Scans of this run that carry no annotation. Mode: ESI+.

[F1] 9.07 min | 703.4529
Mz 194.9812 relInt 100
Mz 509.4514 relInt 15
Mz 703.4587 relInt 10
Mz 510.4585 relInt 7
Mz 226.9341 relInt 4
Mz 531.4404 relInt 4
Mz 195.9836 relInt 2
Mz 196.9873 relInt 2
Mz 475.2437 relInt 2

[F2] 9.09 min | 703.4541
Mz 194.9808 relInt 100
Mz 509.4526 relInt 24
Mz 703.4541 relInt 17
Mz 510.4563 relInt 8
Mz 226.9309 relInt 5
Mz 158.9365 relInt 4
Mz 531.4362 relInt 4
Mz 511.4600 relInt 3
Mz 111.0837 relInt 3
Mz 461.2283 relInt 3
Mz 549.4492 relInt 3
Mz 176.9705 relInt 3
Mz 495.2682 relInt 3
Mz 195.9790 relInt 3
Mz 211.0813 relInt 2
Mz 123.0864 relInt 2

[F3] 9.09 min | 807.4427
Mz 739.4532 relInt 100
Mz 740.4576 relInt 40
Mz 198.9527 relInt 31
Mz 283.0046 relInt 13
Mz 741.4582 relInt 12
Mz 216.9636 relInt 5
Mz 725.4373 relInt 4
Mz 475.2384 relInt 4
Mz 524.4733 relInt 4
Mz 742.4622 relInt 3
Mz 523.4708 relInt 3
Mz 226.9332 relInt 2
Mz 287.1898 relInt 2
Mz 497.2192 relInt 2

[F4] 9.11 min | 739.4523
Mz 739.4531 relInt 100
Mz 198.9529 relInt 89
Mz 216.9660 relInt 12
Mz 497.2214 relInt 10
Mz 475.2409 relInt 8
Mz 287.1818 relInt 7
Mz 423.1797 relInt 6
Mz 176.9683 relInt 3
Mz 498.2247 relInt 3
Mz 476.2483 relInt 2
Mz 665.4108 relInt 2
Mz 424.1872 relInt 2

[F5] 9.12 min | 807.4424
Mz 739.4512 relInt 100
Mz 740.4554 relInt 37
Mz 198.9528 relInt 22
Mz 283.0049 relInt 17
Mz 523.4707 relInt 7
Mz 741.4509 relInt 7
Mz 805.4867 relInt 4
Mz 524.4717 relInt 4
Mz 216.9630 relInt 4
Mz 158.9359 relInt 3
Mz 498.2259 relInt 3
Mz 475.2409 relInt 2
Mz 497.2197 relInt 2
Mz 284.0054 relInt 2

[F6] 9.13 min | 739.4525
Mz 739.4526 relInt 100
Mz 198.9528 relInt 80
Mz 475.2402 relInt 10
Mz 216.9642 relInt 9
Mz 497.2216 relInt 8
Mz 287.1813 relInt 5
Mz 423.1827 relInt 3
Mz 176.9677 relInt 3
Mz 199.9551 relInt 2

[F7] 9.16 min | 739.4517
Mz 739.4510 relInt 100
Mz 198.9529 relInt 74
Mz 216.9642 relInt 10
Mz 475.2365 relInt 9
Mz 497.2205 relInt 8
Mz 287.1798 relInt 6
Mz 423.1807 relInt 4
Mz 199.9562 relInt 2
Mz 476.2515 relInt 2
Mz 176.9678 relInt 2
Mz 498.2289 relInt 2
Mz 665.4183 relInt 2

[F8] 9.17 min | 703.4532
Mz 194.9809 relInt 100
Mz 509.4534 relInt 23
Mz 703.4495 relInt 11
Mz 510.4534 relInt 7
Mz 195.9860 relInt 5
Mz 532.4344 relInt 4
Mz 158.9375 relInt 3
Mz 176.9685 relInt 3
Mz 226.9330 relInt 3
Mz 531.4386 relInt 3
Mz 109.0682 relInt 2
Mz 461.2206 relInt 2

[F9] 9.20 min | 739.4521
Mz 739.4523 relInt 100
Mz 198.9530 relInt 76
Mz 216.9646 relInt 11
Mz 497.2198 relInt 7
Mz 475.2390 relInt 7
Mz 287.1821 relInt 6
Mz 423.1836 relInt 4
Mz 199.9567 relInt 3
Mz 176.9702 relInt 3
Mz 476.2411 relInt 2
Mz 498.2319 relInt 2
Mz 665.4149 relInt 2

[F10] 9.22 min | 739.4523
Mz 739.4521 relInt 100
Mz 198.9527 relInt 77
Mz 216.9648 relInt 12
Mz 497.2213 relInt 9
Mz 475.2383 relInt 8
Mz 287.1815 relInt 6
Mz 423.1825 relInt 5
Mz 199.9565 relInt 3
Mz 176.9681 relInt 3
Mz 498.2248 relInt 2
Mz 476.2399 relInt 2
Mz 665.4168 relInt 2
Mz 194.9797 relInt 2

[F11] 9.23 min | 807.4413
Mz 739.4517 relInt 100
Mz 283.0045 relInt 74
Mz 740.4564 relInt 46
Mz 198.9525 relInt 33
Mz 523.4700 relInt 15
Mz 805.4892 relInt 12
Mz 741.4578 relInt 10
Mz 524.4739 relInt 8
Mz 226.9339 relInt 5
Mz 284.0070 relInt 5
Mz 216.9659 relInt 5
Mz 497.2225 relInt 4
Mz 742.4632 relInt 3
Mz 475.2408 relInt 3
Mz 545.4457 relInt 2

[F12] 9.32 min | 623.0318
Mz 540.0038 relInt 100
Mz 623.0317 relInt 79
Mz 477.9850 relInt 38
Mz 558.0159 relInt 37
Mz 393.9636 relInt 27
Mz 475.9893 relInt 23
Mz 455.9831 relInt 20
Mz 413.9688 relInt 16
Mz 415.9655 relInt 15
Mz 331.9428 relInt 12
Mz 351.9509 relInt 12
Mz 541.0089 relInt 9
Mz 457.9772 relInt 9
Mz 289.9290 relInt 8
Mz 291.9234 relInt 6
Mz 373.9540 relInt 5
Mz 290.9126 relInt 5
Mz 353.9482 relInt 5
Mz 333.9387 relInt 5
Mz 125.9622 relInt 5
Mz 287.9332 relInt 4
Mz 395.9575 relInt 4
Mz 416.9563 relInt 4
Mz 309.9391 relInt 4
Mz 269.9214 relInt 4
Mz 329.9450 relInt 4
Mz 391.9668 relInt 4
Mz 559.0198 relInt 4
Mz 411.9718 relInt 4
Mz 478.9802 relInt 4

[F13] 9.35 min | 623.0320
Mz 540.0037 relInt 100
Mz 623.0318 relInt 72
Mz 477.9845 relInt 41
Mz 558.0151 relInt 37
Mz 393.9629 relInt 29
Mz 475.9881 relInt 26
Mz 455.9836 relInt 18
Mz 413.9707 relInt 16
Mz 331.9423 relInt 16
Mz 415.9657 relInt 15
Mz 351.9493 relInt 12
Mz 289.9287 relInt 9
Mz 541.0051 relInt 9
Mz 457.9798 relInt 6
Mz 269.9214 relInt 6
Mz 353.9453 relInt 5
Mz 290.9130 relInt 5
Mz 478.9828 relInt 5
Mz 333.9376 relInt 5
Mz 395.9589 relInt 5
Mz 291.9242 relInt 5
Mz 349.9541 relInt 4
Mz 373.9552 relInt 4
Mz 125.9612 relInt 4
Mz 411.9736 relInt 4
Mz 329.9461 relInt 4
Mz 352.9343 relInt 4
Mz 287.9336 relInt 3
Mz 248.9639 relInt 3
Mz 391.9672 relInt 3
Mz 371.9600 relInt 3

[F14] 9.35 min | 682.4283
Mz 509.4526 relInt 100
Mz 231.1522 relInt 43
Mz 510.4561 relInt 42
Mz 185.1417 relInt 26
Mz 86.0598 relInt 25
Mz 567.3434 relInt 24
Mz 211.1235 relInt 24
Mz 441.2997 relInt 22
Mz 511.3063 relInt 22
Mz 510.7994 relInt 17
Mz 567.8408 relInt 15
Mz 183.1257 relInt 12
Mz 462.2679 relInt 12
Mz 454.2513 relInt 12
Mz 461.7613 relInt 12
Mz 213.1359 relInt 11
Mz 553.3394 relInt 11
Mz 404.7192 relInt 10
Mz 186.1438 relInt 10
Mz 461.2618 relInt 9
Mz 440.2535 relInt 9
Mz 263.1248 relInt 8
Mz 496.7953 relInt 8
Mz 232.1571 relInt 8
Mz 511.7984 relInt 8
Mz 155.0547 relInt 7
Mz 70.0259 relInt 7
Mz 270.1644 relInt 7
Mz 511.4615 relInt 7
Mz 517.8021 relInt 7
Mz 197.1058 relInt 6
Mz 512.2969 relInt 6
Mz 169.1103 relInt 6
Mz 462.7685 relInt 5
Mz 622.3970 relInt 5
Mz 111.0872 relInt 5

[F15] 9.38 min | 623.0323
Mz 540.0037 relInt 100
Mz 623.0316 relInt 75
Mz 477.9843 relInt 40
Mz 558.0144 relInt 30
Mz 393.9627 relInt 24
Mz 455.9811 relInt 23
Mz 475.9895 relInt 22
Mz 413.9692 relInt 15
Mz 331.9425 relInt 11
Mz 351.9510 relInt 11
Mz 415.9653 relInt 10
Mz 289.9297 relInt 8
Mz 541.0068 relInt 8
Mz 457.9784 relInt 5
Mz 353.9465 relInt 5
Mz 125.9610 relInt 5
Mz 287.9337 relInt 4
Mz 329.9468 relInt 4
Mz 395.9581 relInt 4
Mz 311.9358 relInt 4
Mz 373.9535 relInt 4
Mz 478.9857 relInt 4
Mz 269.9194 relInt 4
Mz 290.9140 relInt 4
Mz 291.9243 relInt 4
Mz 274.9188 relInt 4

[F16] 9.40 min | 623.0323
Mz 540.0034 relInt 100
Mz 623.0321 relInt 76
Mz 477.9850 relInt 41
Mz 558.0146 relInt 30
Mz 393.9628 relInt 23
Mz 455.9826 relInt 23
Mz 475.9887 relInt 21
Mz 413.9684 relInt 16
Mz 415.9656 relInt 14
Mz 331.9424 relInt 13
Mz 351.9494 relInt 11
Mz 541.0070 relInt 9
Mz 289.9299 relInt 8
Mz 457.9795 relInt 7
Mz 373.9566 relInt 5
Mz 287.9341 relInt 5
Mz 291.9249 relInt 5
Mz 290.9140 relInt 5
Mz 395.9586 relInt 5
Mz 269.9223 relInt 4
Mz 352.9335 relInt 4
Mz 391.9665 relInt 4
Mz 333.9390 relInt 4
Mz 329.9443 relInt 4
Mz 125.9616 relInt 4
Mz 353.9461 relInt 4
Mz 248.9650 relInt 4
Mz 309.9377 relInt 3

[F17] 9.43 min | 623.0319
Mz 540.0035 relInt 100
Mz 623.0305 relInt 82
Mz 477.9854 relInt 37
Mz 558.0141 relInt 33
Mz 393.9628 relInt 24
Mz 475.9889 relInt 22
Mz 455.9824 relInt 22
Mz 413.9696 relInt 15
Mz 415.9659 relInt 15
Mz 331.9427 relInt 13
Mz 541.0057 relInt 10
Mz 351.9497 relInt 9
Mz 289.9285 relInt 8
Mz 457.9767 relInt 6
Mz 269.9221 relInt 6
Mz 353.9456 relInt 5
Mz 395.9598 relInt 5
Mz 373.9564 relInt 5
Mz 290.9135 relInt 5
Mz 287.9325 relInt 4
Mz 333.9374 relInt 4
Mz 311.9350 relInt 4
Mz 329.9464 relInt 4

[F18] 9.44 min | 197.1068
Mz 132.9292 relInt 100
Mz 150.9422 relInt 91
Mz 154.0479 relInt 33
Mz 72.8983 relInt 29
Mz 142.9251 relInt 28
Mz 155.9478 relInt 22
Mz 70.0255 relInt 18
Mz 197.1074 relInt 17
Mz 70.9187 relInt 16
Mz 149.9187 relInt 15
Mz 116.9406 relInt 14
Mz 114.9167 relInt 14
Mz 98.0261 relInt 12
Mz 124.0812 relInt 12
Mz 90.9124 relInt 11
Mz 72.0419 relInt 10
Mz 111.9534 relInt 10
Mz 168.9561 relInt 9
Mz 173.9608 relInt 9
Mz 169.1095 relInt 8
Mz 104.9157 relInt 8
Mz 130.9333 relInt 7
Mz 170.9541 relInt 7
Mz 134.9320 relInt 7
Mz 153.0396 relInt 7
Mz 148.9337 relInt 6
Mz 141.1101 relInt 6
Mz 129.9653 relInt 5
Mz 151.9135 relInt 5
Mz 152.9451 relInt 5
Mz 151.9423 relInt 5
Mz 75.9076 relInt 5
Mz 98.9435 relInt 5
Mz 131.9338 relInt 5
Mz 120.9287 relInt 4
Mz 113.9171 relInt 4

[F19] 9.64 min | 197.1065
Mz 154.0470 relInt 100
Mz 132.9286 relInt 78
Mz 150.9432 relInt 68
Mz 98.0255 relInt 59
Mz 124.0813 relInt 42
Mz 197.1065 relInt 41
Mz 98.9407 relInt 39
Mz 72.8985 relInt 32
Mz 169.1085 relInt 30
Mz 70.0259 relInt 28
Mz 155.9485 relInt 18
Mz 142.9256 relInt 16
Mz 130.9708 relInt 16
Mz 116.9396 relInt 16
Mz 153.0387 relInt 15
Mz 116.9534 relInt 15
Mz 141.1081 relInt 13
Mz 168.9546 relInt 13
Mz 70.9186 relInt 12
Mz 124.9895 relInt 12
Mz 114.9151 relInt 11
Mz 102.9341 relInt 10
Mz 148.9856 relInt 10
Mz 130.9320 relInt 10
Mz 137.0416 relInt 10
Mz 134.9693 relInt 9
Mz 111.9538 relInt 9
Mz 111.9962 relInt 9
Mz 134.9319 relInt 9
Mz 72.0410 relInt 9
Mz 100.0409 relInt 9
Mz 173.9634 relInt 8
Mz 149.9184 relInt 8
Mz 120.9759 relInt 7
Mz 151.9440 relInt 7
Mz 167.0047 relInt 7

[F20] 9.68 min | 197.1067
Mz 154.0474 relInt 100
Mz 150.9421 relInt 84
Mz 132.9292 relInt 84
Mz 70.0258 relInt 58
Mz 124.0821 relInt 52
Mz 197.1072 relInt 43
Mz 72.8989 relInt 40
Mz 98.9418 relInt 40
Mz 98.0252 relInt 39
Mz 169.1081 relInt 35
Mz 142.9251 relInt 31
Mz 153.0390 relInt 23
Mz 124.9882 relInt 20
Mz 168.9562 relInt 20
Mz 70.9191 relInt 18
Mz 141.1105 relInt 18
Mz 116.9513 relInt 18
Mz 173.9625 relInt 15
Mz 126.0481 relInt 15
Mz 72.0413 relInt 15
Mz 137.0421 relInt 15
Mz 155.0517 relInt 13
Mz 111.9945 relInt 13
Mz 130.9722 relInt 12
Mz 121.0435 relInt 10
Mz 148.9477 relInt 10
Mz 92.9835 relInt 10
Mz 148.9903 relInt 9
Mz 155.9477 relInt 9
Mz 169.0713 relInt 9
Mz 100.0407 relInt 9
Mz 114.9147 relInt 8
Mz 146.9942 relInt 7
Mz 195.0864 relInt 7
Mz 155.0063 relInt 6
Mz 170.0730 relInt 6

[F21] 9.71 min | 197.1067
Mz 154.0477 relInt 100
Mz 132.9293 relInt 70
Mz 70.0259 relInt 59
Mz 150.9417 relInt 46
Mz 124.0809 relInt 37
Mz 98.0263 relInt 36
Mz 197.1063 relInt 27
Mz 169.1087 relInt 25
Mz 98.9418 relInt 21
Mz 72.0419 relInt 20
Mz 72.8986 relInt 16
Mz 168.9544 relInt 14
Mz 124.9895 relInt 13
Mz 155.9478 relInt 12
Mz 153.0412 relInt 11
Mz 90.9103 relInt 11
Mz 134.9666 relInt 10
Mz 100.0429 relInt 10
Mz 70.9193 relInt 9
Mz 141.1087 relInt 9
Mz 116.9511 relInt 9
Mz 155.0033 relInt 8
Mz 142.9246 relInt 8
Mz 180.0751 relInt 8
Mz 112.9579 relInt 8
Mz 114.9159 relInt 7
Mz 125.0417 relInt 7
Mz 173.9590 relInt 5
Mz 136.9897 relInt 5
Mz 121.0026 relInt 5
Mz 130.9753 relInt 5
Mz 155.0454 relInt 4
Mz 111.9948 relInt 4
Mz 111.9527 relInt 4
Mz 170.0758 relInt 4
Mz 195.0887 relInt 4

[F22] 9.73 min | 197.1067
Mz 154.0472 relInt 100
Mz 150.9417 relInt 64
Mz 132.9292 relInt 44
Mz 70.0256 relInt 37
Mz 124.0828 relInt 37
Mz 169.1088 relInt 33
Mz 98.0258 relInt 33
Mz 72.8981 relInt 27
Mz 197.1071 relInt 26
Mz 153.0388 relInt 23
Mz 72.0424 relInt 21
Mz 142.9264 relInt 18
Mz 116.9543 relInt 16
Mz 100.0423 relInt 15
Mz 98.9419 relInt 12
Mz 155.0520 relInt 11
Mz 92.9854 relInt 11
Mz 124.9891 relInt 10
Mz 90.9110 relInt 10
Mz 168.9554 relInt 9
Mz 141.1091 relInt 9
Mz 152.0846 relInt 9
Mz 126.0474 relInt 7
Mz 111.9540 relInt 6
Mz 140.9311 relInt 6
Mz 111.9952 relInt 6
Mz 130.9756 relInt 5
Mz 114.9167 relInt 5
Mz 180.0798 relInt 5
Mz 132.9786 relInt 5
Mz 166.9971 relInt 5
Mz 109.0442 relInt 4
Mz 70.9178 relInt 4
Mz 106.9746 relInt 4
Mz 141.0008 relInt 4
Mz 137.0411 relInt 3

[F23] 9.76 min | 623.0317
Mz 540.0036 relInt 100
Mz 623.0317 relInt 78
Mz 477.9849 relInt 40
Mz 558.0153 relInt 32
Mz 393.9624 relInt 25
Mz 455.9821 relInt 22
Mz 475.9886 relInt 22
Mz 413.9699 relInt 16
Mz 415.9650 relInt 15
Mz 331.9431 relInt 14
Mz 541.0056 relInt 9
Mz 351.9500 relInt 9
Mz 289.9289 relInt 7
Mz 457.9797 relInt 6
Mz 291.9249 relInt 5
Mz 373.9555 relInt 5
Mz 329.9467 relInt 5
Mz 269.9216 relInt 5
Mz 353.9448 relInt 5
Mz 290.9134 relInt 4
Mz 287.9336 relInt 4
Mz 333.9377 relInt 4
Mz 395.9582 relInt 4
Mz 478.9839 relInt 4
Mz 125.9613 relInt 4
Mz 352.9336 relInt 4
Mz 311.9354 relInt 4
Mz 274.9181 relInt 4

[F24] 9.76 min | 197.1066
Mz 154.0480 relInt 100
Mz 132.9287 relInt 72
Mz 124.0826 relInt 57
Mz 70.0257 relInt 51
Mz 98.0258 relInt 48
Mz 169.1093 relInt 42
Mz 197.1059 relInt 39
Mz 150.9436 relInt 34
Mz 153.0393 relInt 18
Mz 141.1115 relInt 16
Mz 136.9906 relInt 15
Mz 72.0414 relInt 15
Mz 100.0413 relInt 15
Mz 72.8981 relInt 15
Mz 98.9404 relInt 15
Mz 152.0827 relInt 11
Mz 124.9889 relInt 11
Mz 155.9480 relInt 10
Mz 155.0515 relInt 8
Mz 114.9150 relInt 8
Mz 142.9250 relInt 7
Mz 92.9851 relInt 7
Mz 109.0578 relInt 7
Mz 135.0639 relInt 7
Mz 130.9714 relInt 6
Mz 70.9192 relInt 6
Mz 148.9854 relInt 6
Mz 173.9619 relInt 6
Mz 130.9313 relInt 6
Mz 137.0399 relInt 5
Mz 169.0720 relInt 5
Mz 155.0078 relInt 5
Mz 180.0772 relInt 5
Mz 127.0571 relInt 5
Mz 116.9539 relInt 5
Mz 109.0446 relInt 4

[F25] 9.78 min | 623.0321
Mz 540.0035 relInt 100
Mz 623.0319 relInt 79
Mz 477.9843 relInt 40
Mz 558.0148 relInt 33
Mz 475.9892 relInt 25
Mz 393.9626 relInt 24
Mz 455.9820 relInt 21
Mz 413.9695 relInt 16
Mz 415.9655 relInt 15
Mz 331.9426 relInt 13
Mz 351.9493 relInt 10
Mz 289.9293 relInt 9
Mz 541.0073 relInt 9
Mz 457.9778 relInt 7
Mz 353.9459 relInt 5
Mz 395.9587 relInt 5
Mz 287.9326 relInt 5
Mz 373.9563 relInt 5
Mz 269.9214 relInt 5
Mz 333.9381 relInt 5
Mz 329.9460 relInt 5
Mz 291.9252 relInt 4
Mz 311.9357 relInt 4
Mz 274.9178 relInt 4
Mz 125.9617 relInt 4
Mz 478.9812 relInt 4

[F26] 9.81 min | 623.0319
Mz 540.0034 relInt 100
Mz 623.0311 relInt 81
Mz 477.9846 relInt 39
Mz 558.0143 relInt 35
Mz 393.9626 relInt 24
Mz 475.9898 relInt 24
Mz 455.9818 relInt 22
Mz 413.9703 relInt 17
Mz 415.9650 relInt 15
Mz 331.9421 relInt 13
Mz 351.9510 relInt 10
Mz 541.0064 relInt 9
Mz 289.9295 relInt 8
Mz 457.9793 relInt 7
Mz 353.9465 relInt 6
Mz 290.9136 relInt 5
Mz 269.9218 relInt 5
Mz 395.9604 relInt 4
Mz 333.9380 relInt 4
Mz 329.9461 relInt 4
Mz 125.9616 relInt 4
Mz 373.9551 relInt 4
Mz 287.9332 relInt 4
Mz 291.9237 relInt 4
Mz 352.9348 relInt 4
Mz 311.9345 relInt 4
Mz 309.9385 relInt 4
Mz 478.9803 relInt 4

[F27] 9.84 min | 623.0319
Mz 540.0032 relInt 100
Mz 623.0313 relInt 78
Mz 477.9843 relInt 40
Mz 558.0142 relInt 34
Mz 393.9629 relInt 24
Mz 475.9885 relInt 23
Mz 455.9819 relInt 21
Mz 413.9693 relInt 15
Mz 415.9656 relInt 14
Mz 331.9426 relInt 13
Mz 351.9502 relInt 9
Mz 541.0059 relInt 9
Mz 289.9290 relInt 7
Mz 457.9768 relInt 6
Mz 290.9138 relInt 6
Mz 353.9445 relInt 5
Mz 287.9324 relInt 5
Mz 373.9546 relInt 5
Mz 291.9238 relInt 4
Mz 269.9218 relInt 4
Mz 274.9173 relInt 4
Mz 478.9792 relInt 4
Mz 333.9387 relInt 4
Mz 395.9584 relInt 4
Mz 329.9469 relInt 4
Mz 352.9334 relInt 4

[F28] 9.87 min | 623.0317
Mz 540.0037 relInt 100
Mz 623.0311 relInt 77
Mz 477.9850 relInt 38
Mz 558.0143 relInt 33
Mz 475.9884 relInt 26
Mz 393.9624 relInt 25
Mz 455.9824 relInt 21
Mz 413.9700 relInt 16
Mz 415.9647 relInt 14
Mz 331.9426 relInt 14
Mz 351.9489 relInt 11
Mz 541.0063 relInt 9
Mz 289.9287 relInt 8
Mz 457.9768 relInt 7
Mz 290.9138 relInt 5
Mz 269.9227 relInt 5
Mz 287.9334 relInt 5
Mz 291.9246 relInt 5
Mz 353.9453 relInt 5
Mz 373.9542 relInt 5
Mz 125.9613 relInt 4
Mz 395.9605 relInt 4
Mz 333.9381 relInt 4
Mz 329.9463 relInt 4
Mz 311.9348 relInt 4
Mz 274.9168 relInt 4
Mz 292.9098 relInt 4

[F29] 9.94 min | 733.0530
Mz 644.0095 relInt 100
Mz 622.0281 relInt 86
Mz 377.0069 relInt 50
Mz 130.9727 relInt 34
Mz 148.9843 relInt 27
Mz 623.0300 relInt 13
Mz 645.0146 relInt 11
Mz 602.0233 relInt 8
Mz 115.0051 relInt 8
Mz 386.0132 relInt 8
Mz 166.9971 relInt 8
Mz 397.0223 relInt 5
Mz 223.0290 relInt 5
Mz 697.9910 relInt 3
Mz 376.6927 relInt 3
Mz 197.1056 relInt 2
Mz 624.0359 relInt 2

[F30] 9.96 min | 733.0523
Mz 644.0113 relInt 100
Mz 622.0292 relInt 84
Mz 377.0075 relInt 43
Mz 130.9719 relInt 22
Mz 148.9857 relInt 20
Mz 623.0320 relInt 16
Mz 645.0146 relInt 15
Mz 386.0121 relInt 11
Mz 602.0236 relInt 10
Mz 166.9979 relInt 10
Mz 115.0055 relInt 8
Mz 397.0216 relInt 4
Mz 223.0307 relInt 4
Mz 640.9979 relInt 3
Mz 641.4990 relInt 2
Mz 112.9584 relInt 2
Mz 650.0090 relInt 2
Mz 376.6849 relInt 2

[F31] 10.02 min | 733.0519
Mz 644.0110 relInt 100
Mz 622.0271 relInt 84
Mz 377.0064 relInt 54
Mz 130.9724 relInt 24
Mz 148.9855 relInt 14
Mz 386.0109 relInt 12
Mz 645.0144 relInt 10
Mz 623.0341 relInt 10
Mz 602.0196 relInt 9
Mz 166.9965 relInt 9
Mz 115.0055 relInt 8
Mz 641.0045 relInt 5
Mz 697.9879 relInt 3
Mz 397.0195 relInt 3
Mz 376.7055 relInt 2
Mz 677.9924 relInt 2
Mz 376.6720 relInt 2
Mz 211.1203 relInt 2

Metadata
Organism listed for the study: Skin microbe isolates
Mass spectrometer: impact HD
Preparation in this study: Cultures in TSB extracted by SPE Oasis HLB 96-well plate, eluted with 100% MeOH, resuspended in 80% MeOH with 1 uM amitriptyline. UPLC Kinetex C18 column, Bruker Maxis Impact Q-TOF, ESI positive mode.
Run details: setting: human skin isolate; extract: SPE HLB, 100% MeOH elution; medium: TSB; material: culture extract of skin isolate
Study: Human Skin Microbiome Isolates
